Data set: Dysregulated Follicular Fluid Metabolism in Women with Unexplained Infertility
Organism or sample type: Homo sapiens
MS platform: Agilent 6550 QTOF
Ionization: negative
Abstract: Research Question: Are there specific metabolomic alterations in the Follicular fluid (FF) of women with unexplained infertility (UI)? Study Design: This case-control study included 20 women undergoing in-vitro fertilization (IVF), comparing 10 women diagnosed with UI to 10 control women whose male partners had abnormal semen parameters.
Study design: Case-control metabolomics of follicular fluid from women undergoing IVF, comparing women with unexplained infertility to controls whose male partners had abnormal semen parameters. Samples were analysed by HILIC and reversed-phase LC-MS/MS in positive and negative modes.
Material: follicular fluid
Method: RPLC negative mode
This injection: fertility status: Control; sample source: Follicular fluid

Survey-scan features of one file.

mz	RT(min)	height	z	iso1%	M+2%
174.920	4.96	7.5e2	-	-	-
252.993	4.96	6.3e2	-	-	-
195.138	4.96	6.1e2	-	-	-
294.176	4.96	4.5e2	-	-	-
475.001	4.96	4.3e2	-	-	-
157.907	4.96	3.6e2	-	-	-
220.145	5.01	9.7e2	-	-	-
322.994	5.01	9.6e2	-	-	-
346.888	5.01	8.6e2	-	-	-
397.000	5.01	7.7e2	-	-	-
262.781	5.01	7.1e2	-	-	-
256.983	5.01	5.2e2	-	-	-
329.151	5.01	4.9e2	-	-	-
185.873	5.06	2.8e3	-	-	-
303.045	5.06	2.1e3	-	-	-
375.011	5.06	1.2e3	-	-	-
179.840	5.06	1.0e3	-	-	-
214.993	5.06	9.8e2	-	-	-
262.992	5.06	6.9e2	-	-	-
207.137	5.06	6.0e2	-	-	-
175.835	5.06	4.7e2	-	-	-
386.168	5.06	4.4e2	-	-	-
348.886	5.06	4.1e2	-	-	-
167.021	5.06	4.0e2	-	-	-
221.151	5.06	3.9e2	-	-	-
223.844	5.08	2.5e3	-	-	-
184.875	5.08	1.5e3	-	-	-
281.062	5.08	1.2e3	-	-	-
177.842	5.08	1.2e3	-	-	-
236.989	5.08	9.2e2	-	-	-
173.840	5.08	9.2e2	-	-	-
402.994	5.08	8.1e2	-	-	-
232.922	5.08	7.6e2	-	-	-
226.990	5.08	5.9e2	-	-	-
468.993	5.08	5.4e2	-	-	-
396.163	5.08	4.3e2	-	-	-
253.141	5.09	2.8e3	-	-	-
228.862	5.09	9.5e2	-	-	-
186.874	5.09	8.7e2	-	-	-
239.084	5.09	7.7e2	-	-	-
